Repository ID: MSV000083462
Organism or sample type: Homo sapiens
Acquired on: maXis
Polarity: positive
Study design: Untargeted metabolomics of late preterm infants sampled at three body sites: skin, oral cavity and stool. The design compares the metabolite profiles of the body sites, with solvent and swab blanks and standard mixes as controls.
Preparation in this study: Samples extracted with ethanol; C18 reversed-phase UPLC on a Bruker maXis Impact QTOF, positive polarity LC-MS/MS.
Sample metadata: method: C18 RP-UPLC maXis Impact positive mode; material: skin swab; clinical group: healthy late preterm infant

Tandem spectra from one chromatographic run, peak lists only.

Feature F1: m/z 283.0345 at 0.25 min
Mass	Abundance
97.027	22
119.019	26
127.038	21
143.018	60
147.038	26
155.020	46
161.029	60
163.028	21
173.029	100
174.039	21
175.029	21
183.051	27
185.030	39
186.031	17
191.042	25
192.055	31
203.040	55
221.052	25

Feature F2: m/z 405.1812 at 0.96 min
Mass	Abundance
149.062	3
181.054	6
199.065	37
200.067	4
217.075	100
218.078	11
227.058	7
235.085	33
245.071	75
246.073	8
263.080	44
264.084	3
341.164	4

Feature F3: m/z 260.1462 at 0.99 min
Mass	Abundance
107.085	6
118.046	28
125.095	27
127.051	14
129.021	7
143.109	11
144.061	15
145.019	8
151.069	8
162.084	20
171.086	100
180.090	50
181.055	8
191.061	9
199.066	25
215.033	6
217.076	62
235.082	13

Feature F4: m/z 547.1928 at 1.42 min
Mass	Abundance
233.077	16
337.106	100
338.109	19

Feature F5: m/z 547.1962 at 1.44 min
Mass	Abundance
233.081	12
337.105	100
338.110	24

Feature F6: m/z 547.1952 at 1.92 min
Mass	Abundance
233.080	13
337.106	100
338.108	22
339.106	4

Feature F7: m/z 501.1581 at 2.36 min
Mass	Abundance
261.110	14
501.158	100

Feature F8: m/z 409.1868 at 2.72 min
Mass	Abundance
233.076	5
391.193	39
392.192	7
407.191	15
409.188	100

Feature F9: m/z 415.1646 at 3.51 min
Mass	Abundance
189.041	4
209.051	7
227.059	28
228.062	4
245.070	96
246.074	10
263.080	100
264.084	9
281.091	6
415.162	7

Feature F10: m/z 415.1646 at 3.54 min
Mass	Abundance
189.043	5
209.049	8
227.060	29
245.070	95
246.072	10
263.080	100
264.085	9
281.090	4
415.164	9

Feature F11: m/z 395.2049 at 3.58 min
Mass	Abundance
189.044	4
245.071	5
263.081	12
393.186	11
395.206	100

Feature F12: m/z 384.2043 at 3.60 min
Mass	Abundance
207.050	9
251.077	11
263.080	15
381.199	13
381.700	15
384.203	100

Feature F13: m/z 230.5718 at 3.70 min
Mass	Abundance
56.966	3
77.038	6
95.048	11
100.991	3
105.034	78
106.037	8
145.017	4
149.060	40
150.063	5
160.992	15
163.028	6
179.002	33
181.039	5
197.012	66
198.016	6
215.023	100
216.026	8

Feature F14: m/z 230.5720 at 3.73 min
Mass	Abundance
56.966	5
77.038	4
95.049	9
105.033	85
106.037	10
117.001	4
119.002	5
149.059	43
150.064	7
160.991	16
163.028	7
179.002	38
180.006	5
181.038	6
197.012	64
198.016	6
215.023	100
216.026	8

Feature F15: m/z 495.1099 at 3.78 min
Mass	Abundance
151.038	16
160.992	8
179.002	15
181.047	9
197.012	34
215.024	52
249.044	12
267.054	70
268.058	9
285.022	11
285.065	100
286.068	13
301.096	48
302.100	7
303.031	49
304.036	8
305.027	17
319.108	13

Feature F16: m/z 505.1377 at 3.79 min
Mass	Abundance
160.992	8
163.036	6
179.000	15
197.012	27
215.022	41
216.027	7
233.080	18
249.045	16
267.054	64
268.056	8
285.065	100
286.068	13
295.050	89
295.153	6
295.191	7
296.053	9
313.059	73
314.063	13

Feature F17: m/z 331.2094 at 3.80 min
Mass	Abundance
105.033	58
149.060	70
150.065	6
160.992	9
163.029	11
179.002	15
181.038	11
197.013	24
207.052	5
215.024	52
225.067	6
226.108	7
230.070	52
233.029	5
267.055	20
285.066	35
329.194	9
331.209	100

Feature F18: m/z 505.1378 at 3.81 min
Mass	Abundance
149.058	5
160.995	5
179.001	12
197.011	15
215.023	35
216.029	4
233.078	16
249.044	10
267.056	51
268.058	5
285.065	100
286.069	11
293.136	9
295.051	68
295.150	15
296.054	11
313.060	53
314.065	11

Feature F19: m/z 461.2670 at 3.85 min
Mass	Abundance
89.059	4
105.033	4
133.086	5
197.012	6
215.023	4
233.079	100
234.079	10
249.147	31
250.158	6
251.120	3
251.162	47
252.166	8
267.057	4
283.029	3
285.064	10

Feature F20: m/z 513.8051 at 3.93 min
Mass	Abundance
89.059	70
109.100	26
127.037	23
133.085	48
135.116	26
144.079	37
145.052	24
177.112	57
193.160	27
211.168	46
233.079	99
277.098	35
283.026	26
303.032	24
303.158	29
305.139	100
491.260	22
511.249	25

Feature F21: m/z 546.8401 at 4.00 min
Mass	Abundance
133.085	3
233.079	17
337.105	100
338.108	15

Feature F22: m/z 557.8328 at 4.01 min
Mass	Abundance
80.054	17
89.059	28
102.069	20
103.039	14
133.085	100
144.076	39
177.114	20
215.025	21
233.080	23
249.145	15
259.081	16
267.155	19
277.094	24
337.105	27
349.165	17
365.030	16
385.187	29

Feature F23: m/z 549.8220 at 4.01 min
Mass	Abundance
133.086	3
233.079	15
234.082	3
337.105	100
338.109	25
339.112	3

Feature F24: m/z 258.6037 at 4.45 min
Mass	Abundance
95.048	4
105.033	100
106.037	12
160.991	4
163.075	41
179.001	12
197.013	20
215.026	24

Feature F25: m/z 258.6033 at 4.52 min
Mass	Abundance
95.048	4
105.033	100
106.036	11
151.028	3
160.991	9
163.076	41
164.079	7
179.002	24
197.013	38
198.017	4
211.029	5
215.023	62
216.027	5
229.042	3
233.035	3

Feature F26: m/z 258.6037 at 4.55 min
Mass	Abundance
95.048	4
105.033	100
106.036	10
160.992	8
163.076	41
164.080	7
179.002	22
197.013	37
211.028	5
215.023	48
216.028	5
233.033	4

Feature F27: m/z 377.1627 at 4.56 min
Mass	Abundance
105.033	24
151.027	4
160.992	9
163.075	4
166.056	3
177.068	4
179.002	11
191.058	5
197.014	24
209.068	9
215.024	40
216.026	4
237.046	3
258.102	100
259.104	8
295.086	18
296.090	4
313.095	27

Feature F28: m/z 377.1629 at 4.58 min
Mass	Abundance
105.033	17
145.070	5
160.992	6
179.002	15
191.060	9
197.013	28
197.084	14
206.088	9
209.068	10
215.023	53
216.027	3
255.058	4
258.102	100
259.105	4
277.076	6
295.086	35
296.089	6
313.096	21

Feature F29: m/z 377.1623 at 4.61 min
Mass	Abundance
105.033	18
145.070	9
160.991	9
179.003	20
191.060	9
197.013	36
197.084	21
206.088	11
209.069	10
215.023	58
216.027	5
255.055	5
258.102	100
259.104	5
277.075	8
295.086	45
296.089	6
313.097	25

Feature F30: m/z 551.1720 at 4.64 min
Mass	Abundance
160.992	5
163.076	5
179.003	12
197.012	26
215.024	44
237.043	6
255.055	10
261.108	5
277.076	10
295.086	73
296.091	10
313.054	17
313.096	87
314.100	13
331.063	100
332.066	14
333.059	31
515.197	11

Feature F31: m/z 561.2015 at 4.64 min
Mass	Abundance
179.002	12
197.013	23
215.023	38
233.034	4
237.046	3
255.055	10
261.111	15
262.112	4
277.076	6
295.087	41
296.091	7
313.096	59
314.101	9
323.081	100
324.085	14
325.081	3
341.091	85
342.093	12

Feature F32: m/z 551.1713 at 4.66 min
Mass	Abundance
163.076	17
179.002	11
197.013	29
215.023	49
233.032	5
237.044	6
255.053	7
261.110	5
277.073	11
295.086	63
296.090	8
313.097	87
314.101	15
331.063	100
332.067	16
333.060	30
399.109	6
515.200	9

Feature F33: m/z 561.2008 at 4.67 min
Mass	Abundance
160.992	6
179.003	14
197.012	17
215.022	28
233.037	7
233.074	5
255.056	6
261.110	24
262.114	7
295.088	36
313.097	38
314.100	11
323.080	100
324.087	13
341.092	72
342.095	9
353.229	20
515.202	6

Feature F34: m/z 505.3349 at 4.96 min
Mass	Abundance
215.021	2
233.078	13
247.090	2
261.110	4
265.140	2
267.157	3
285.061	2
285.102	2
293.174	3
295.084	2
503.304	3
505.336	100

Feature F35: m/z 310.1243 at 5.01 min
Mass	Abundance
71.012	7
100.021	12
105.032	4
116.016	26
118.031	19
166.957	100
167.961	4
168.955	5
184.967	12

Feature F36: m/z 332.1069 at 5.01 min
Mass	Abundance
105.034	30
106.040	4
139.112	4
140.012	26
149.060	100
150.062	9
151.068	3
151.118	3
157.103	3
177.028	17
215.024	3
294.211	3
332.109	5

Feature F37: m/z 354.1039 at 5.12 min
Mass	Abundance
105.033	15
166.955	25
197.012	14
215.027	36
267.118	25
354.108	100

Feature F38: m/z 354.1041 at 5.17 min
Mass	Abundance
93.067	36
105.034	40
107.083	47
149.060	34
179.001	49
197.014	75
215.026	100
247.084	31
352.221	42
354.100	41

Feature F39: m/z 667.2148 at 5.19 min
Mass	Abundance
335.227	4
337.105	52
338.107	8
353.100	100
354.104	20
622.024	10

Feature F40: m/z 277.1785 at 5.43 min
Mass	Abundance
71.028	6
95.088	10
105.034	5
107.084	6
135.118	8
277.177	100

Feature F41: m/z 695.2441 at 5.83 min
Mass	Abundance
337.105	15
338.107	4
381.133	100
382.134	21

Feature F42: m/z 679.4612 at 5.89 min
Mass	Abundance
301.080	2
321.116	2
335.218	4
337.107	16
338.109	3
341.193	5
349.144	2
351.167	2
363.126	4
364.117	2
365.139	32
366.143	9
367.148	5
369.190	4
437.170	3
438.205	2
677.447	5
679.462	100

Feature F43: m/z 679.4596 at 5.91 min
Mass	Abundance
269.089	1
285.073	1
335.220	2
337.107	14
338.117	2
341.193	2
351.163	2
363.125	5
365.137	22
366.142	4
367.160	4
367.211	1
369.193	1
381.128	2
677.348	1
677.383	2
677.443	3
679.462	100

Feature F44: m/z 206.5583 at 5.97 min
Mass	Abundance
77.038	8
95.049	21
105.035	100
106.037	8
150.986	24
160.993	17
179.001	39
197.013	76
198.018	9

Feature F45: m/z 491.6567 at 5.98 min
Mass	Abundance
105.033	29
149.060	51
150.063	5
179.002	3
197.013	6
215.023	9
267.055	6
285.066	8
334.098	100
335.100	12
345.067	3
371.082	13
389.092	9
475.107	29
476.111	8

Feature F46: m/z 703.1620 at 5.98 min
Mass	Abundance
149.060	5
267.054	3
285.064	5
389.047	15
390.054	4
391.043	5
407.058	100
408.061	21
409.056	31
410.058	4

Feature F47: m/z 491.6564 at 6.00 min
Mass	Abundance
105.033	28
149.060	53
150.063	5
197.013	6
215.024	9
267.055	6
285.066	8
334.098	100
335.100	12
371.082	12
389.092	8
475.108	28
476.111	8

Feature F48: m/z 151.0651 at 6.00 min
Mass	Abundance
77.038	20
95.049	31
96.052	3
105.035	100
106.038	16
149.060	18

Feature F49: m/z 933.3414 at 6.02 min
Mass	Abundance
469.049	8
619.226	100
620.229	35
621.227	11
637.236	10
638.238	4

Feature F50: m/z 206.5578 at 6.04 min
Mass	Abundance
56.966	8
95.049	11
105.034	100
106.038	6
150.984	20
160.993	19
168.998	12
179.004	40
180.007	6
197.013	64

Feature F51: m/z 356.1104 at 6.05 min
Mass	Abundance
105.033	42
119.049	10
149.060	100
150.062	4
197.014	7
215.027	14
267.055	6
285.064	4
311.082	6

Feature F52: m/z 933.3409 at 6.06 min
Mass	Abundance
373.228	4
469.049	8
619.226	100
620.229	35
621.227	11
637.236	10
638.239	3
669.333	7

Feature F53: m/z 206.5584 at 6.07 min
Mass	Abundance
56.966	9
77.037	23
95.050	24
105.034	100
106.039	9
116.997	12
150.984	18
160.993	9
168.995	11
179.004	39
197.013	79

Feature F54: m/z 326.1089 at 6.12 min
Mass	Abundance
105.034	72
106.040	3
149.060	100
150.063	10
181.034	6
199.047	16
200.046	4
215.025	3
225.059	6
303.073	8

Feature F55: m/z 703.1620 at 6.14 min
Mass	Abundance
149.061	5
215.024	3
285.069	5
389.047	17
390.052	4
391.047	4
407.059	100
408.061	21
409.057	32
410.060	5

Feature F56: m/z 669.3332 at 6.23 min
Mass	Abundance
233.080	5
337.106	100
338.110	18
353.101	6
355.215	8
356.218	3
371.211	4
373.228	53
374.232	11
391.238	16
392.242	3
669.329	11

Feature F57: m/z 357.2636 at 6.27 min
Mass	Abundance
105.032	3
142.160	2
149.060	3
163.073	4
174.992	2
193.003	5
231.057	4
249.064	14
267.081	2
317.130	2
333.121	2
357.263	100

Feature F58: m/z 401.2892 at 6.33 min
Mass	Abundance
105.034	1
133.973	1
149.062	4
150.062	1
179.004	2
197.011	1
215.018	2
271.083	1
345.145	4
346.157	1
373.232	1
382.402	1
401.289	100

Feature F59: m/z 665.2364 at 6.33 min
Mass	Abundance
337.106	78
338.110	16
351.122	100
352.125	21

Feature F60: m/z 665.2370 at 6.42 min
Mass	Abundance
149.061	4
337.106	75
338.109	13
345.180	14
346.186	4
351.123	100
352.124	16
367.184	4
663.432	43
